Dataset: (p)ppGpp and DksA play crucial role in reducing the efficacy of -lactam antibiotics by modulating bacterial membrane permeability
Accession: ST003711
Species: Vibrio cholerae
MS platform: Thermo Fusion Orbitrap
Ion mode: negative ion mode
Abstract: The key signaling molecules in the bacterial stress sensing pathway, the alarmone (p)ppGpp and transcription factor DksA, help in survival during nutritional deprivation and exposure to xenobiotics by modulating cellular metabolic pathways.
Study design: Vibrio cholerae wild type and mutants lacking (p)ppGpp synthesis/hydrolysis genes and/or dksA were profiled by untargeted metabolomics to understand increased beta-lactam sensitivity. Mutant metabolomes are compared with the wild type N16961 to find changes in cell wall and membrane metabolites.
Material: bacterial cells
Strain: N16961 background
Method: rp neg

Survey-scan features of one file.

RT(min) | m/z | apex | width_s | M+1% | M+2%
13.36 | 91.011 | 1.0e4 | 25 | - | -
13.36 | 90.995 | 9.1e3 | 16 | - | -
13.36 | 367.907 | 4.0e3 | 9 | - | -
13.36 | 650.868 | 3.4e3 | 16 | - | -
13.36 | 187.863 | 3.0e3 | 13 | - | -
13.39 | 91.014 | 1.8e4 | 45 | - | -
13.39 | 218.932 | 2.9e3 | 36 | - | -
13.39 | 74.025 | 2.8e3 | 30 | - | -
13.41 | 344.911 | 3.4e3 | 14 | - | -
13.41 | 383.052 | 2.8e3 | 29 | - | -
13.44 | 117.019 | 3.0e4 | 85 | - | -
13.44 | 104.954 | 2.4e4 | 18 | - | -
13.44 | 90.992 | 1.7e4 | 9 | - | -
13.44 | 114.990 | 9.2e3 | 28 | - | -
13.44 | 90.773 | 8.4e3 | 12 | - | -
13.44 | 408.887 | 3.2e3 | 16 | - | -
13.44 | 171.832 | 3.2e3 | 7 | - | -
13.44 | 260.932 | 2.4e3 | 19 | - | -
13.47 | 207.837 | 3.2e4 | 39 | - | -
13.47 | 204.993 | 4.6e3 | 53 | - | -
13.47 | 169.087 | 4.4e3 | 16 | - | -
13.47 | 314.953 | 3.8e3 | 41 | - | -
13.47 | 277.012 | 3.7e3 | 9 | - | -
13.47 | 504.865 | 3.4e3 | 9 | - | -
13.47 | 208.941 | 2.5e3 | 18 | - | -
13.50 | 106.993 | 5.1e3 | 55 | - | -
13.53 | 307.896 | 5.0e3 | 43 | - | -
13.53 | 135.031 | 3.9e3 | 21 | - | -
13.53 | 111.009 | 2.9e3 | 12 | - | -
13.53 | 392.930 | 2.9e3 | 16 | - | -
13.56 | 181.947 | 3.7e3 | 11 | - | -
13.56 | 146.046 | 3.3e3 | 19 | - | -
13.59 | 285.943 | 3.7e3 | 12 | - | -
13.59 | 356.831 | 3.6e3 | 25 | - | -
13.59 | 248.887 | 2.9e3 | 18 | - | -
13.59 | 232.935 | 2.6e3 | 11 | - | -
13.59 | 161.876 | 2.5e3 | 14 | - | -
13.62 | 136.863 | 1.1e4 | 21 | - | -
13.62 | 375.844 | 3.3e3 | 21 | - | -
13.62 | 209.004 | 2.6e3 | 11 | - | -
13.62 | 131.980 | 2.2e3 | 14 | - | -
13.65 | 442.053 | 3.2e3 | 16 | - | -
13.65 | 221.903 | 3.1e3 | 30 | - | -
13.65 | 396.891 | 2.8e3 | 18 | - | -
13.68 | 134.047 | 3.1e4 | 30 | - | -
13.68 | 440.912 | 3.6e3 | 34 | - | -
13.68 | 137.899 | 2.9e3 | 21 | - | -
13.68 | 536.884 | 2.6e3 | 11 | - | -
13.68 | 410.935 | 2.5e3 | 7 | - | -
13.71 | 416.847 | 3.3e3 | 11 | - | -
13.71 | 349.912 | 3.1e3 | 12 | - | -
13.77 | 149.024 | 5.7e3 | 76 | - | -
13.80 | 201.113 | 3.9e3 | 18 | - | -
